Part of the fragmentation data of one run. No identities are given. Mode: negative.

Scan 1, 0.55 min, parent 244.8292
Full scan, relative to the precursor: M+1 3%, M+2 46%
126.9044 : 75
172.8415 : 100

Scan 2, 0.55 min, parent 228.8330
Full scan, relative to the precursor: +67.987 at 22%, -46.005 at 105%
110.0918 : 56
120.9135 : 47
126.9029 : 100

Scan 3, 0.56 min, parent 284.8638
115.0661 : 13
126.9055 : 100

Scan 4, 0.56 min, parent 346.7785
126.9050 : 100
239.8242 : 4

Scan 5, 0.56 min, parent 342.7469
126.9049 : 100

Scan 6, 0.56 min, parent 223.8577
126.9049 : 100

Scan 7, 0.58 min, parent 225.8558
118.9129 : 8
126.9054 : 100

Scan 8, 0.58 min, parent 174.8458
130.8905 : 100

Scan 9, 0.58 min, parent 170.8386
126.8961 : 100

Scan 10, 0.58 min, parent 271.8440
126.9046 : 100

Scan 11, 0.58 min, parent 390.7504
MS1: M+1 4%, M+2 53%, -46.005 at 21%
126.9049 : 100

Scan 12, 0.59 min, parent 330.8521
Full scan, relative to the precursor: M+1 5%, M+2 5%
126.9052 : 100

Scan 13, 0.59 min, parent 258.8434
151.9261 : 100

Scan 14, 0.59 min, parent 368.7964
126.9052 : 100
172.8458 : 72
175.8688 : 100
307.1905 : 72

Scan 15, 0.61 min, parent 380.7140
126.9050 : 100
380.7138 : 16

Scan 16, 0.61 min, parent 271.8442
126.9052 : 100
254.8189 : 11

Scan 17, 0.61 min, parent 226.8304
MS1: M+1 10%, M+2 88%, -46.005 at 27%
126.9054 : 100
226.8314 : 48

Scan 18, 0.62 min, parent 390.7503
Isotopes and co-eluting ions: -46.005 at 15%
126.9046 : 100

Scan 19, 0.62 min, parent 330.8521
126.9043 : 100

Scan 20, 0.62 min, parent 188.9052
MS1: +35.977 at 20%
126.9052 : 100

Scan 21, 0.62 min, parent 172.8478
128.8942 : 100

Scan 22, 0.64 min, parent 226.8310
100.9256 : 66
126.9043 : 66
226.8310 : 100

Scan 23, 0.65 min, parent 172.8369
172.8421 : 100

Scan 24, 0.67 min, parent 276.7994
126.9045 : 100
276.7989 : 70

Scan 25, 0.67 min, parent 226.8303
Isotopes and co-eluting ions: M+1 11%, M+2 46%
226.8311 : 100

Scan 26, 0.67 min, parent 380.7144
126.9049 : 100
380.7145 : 12

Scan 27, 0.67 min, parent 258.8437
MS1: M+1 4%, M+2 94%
258.8479 : 100

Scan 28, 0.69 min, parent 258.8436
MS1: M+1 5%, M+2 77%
118.9124 : 21
258.8417 : 100

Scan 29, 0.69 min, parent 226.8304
100.9243 : 29
126.9051 : 54
226.8291 : 100

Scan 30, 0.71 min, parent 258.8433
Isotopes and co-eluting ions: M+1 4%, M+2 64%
120.9112 : 100

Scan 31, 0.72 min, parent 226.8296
100.9269 : 21
226.8301 : 100

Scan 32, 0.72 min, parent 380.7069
126.9047 : 100

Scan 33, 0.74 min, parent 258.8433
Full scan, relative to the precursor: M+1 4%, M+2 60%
120.9097 : 100
258.8449 : 63

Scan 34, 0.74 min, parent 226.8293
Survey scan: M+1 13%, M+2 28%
100.9270 : 55
126.9075 : 19
226.8298 : 100

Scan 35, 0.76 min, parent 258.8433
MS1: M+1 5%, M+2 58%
118.9159 : 100
258.8405 : 90

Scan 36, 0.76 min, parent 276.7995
126.9044 : 100
276.7985 : 71

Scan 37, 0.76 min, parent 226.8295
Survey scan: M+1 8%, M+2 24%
100.9259 : 30
126.9048 : 23
226.8302 : 100

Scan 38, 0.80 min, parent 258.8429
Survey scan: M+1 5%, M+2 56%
118.9141 : 100

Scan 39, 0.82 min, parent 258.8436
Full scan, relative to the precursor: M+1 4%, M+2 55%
120.9100 : 59
258.8418 : 100

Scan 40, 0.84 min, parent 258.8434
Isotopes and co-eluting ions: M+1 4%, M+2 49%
120.9100 : 100
258.8454 : 68

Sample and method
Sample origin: Asparagopsis taxiformis
Mass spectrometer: Bruker timsTOF
Preparation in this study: Freeze-dried biomass extracted with DCM:MeOH 2:1, fractionated by VLC (B', D', F', H', I'); Kinetex C18 reversed phase, water/acetonitrile with formic acid gradient, timsTOF Pro 2, negative ESI, DDA.
Sampling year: 2021
Time: Fall
Material: gametophyte thalli
This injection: month: 10; fractiontype: B'
Study: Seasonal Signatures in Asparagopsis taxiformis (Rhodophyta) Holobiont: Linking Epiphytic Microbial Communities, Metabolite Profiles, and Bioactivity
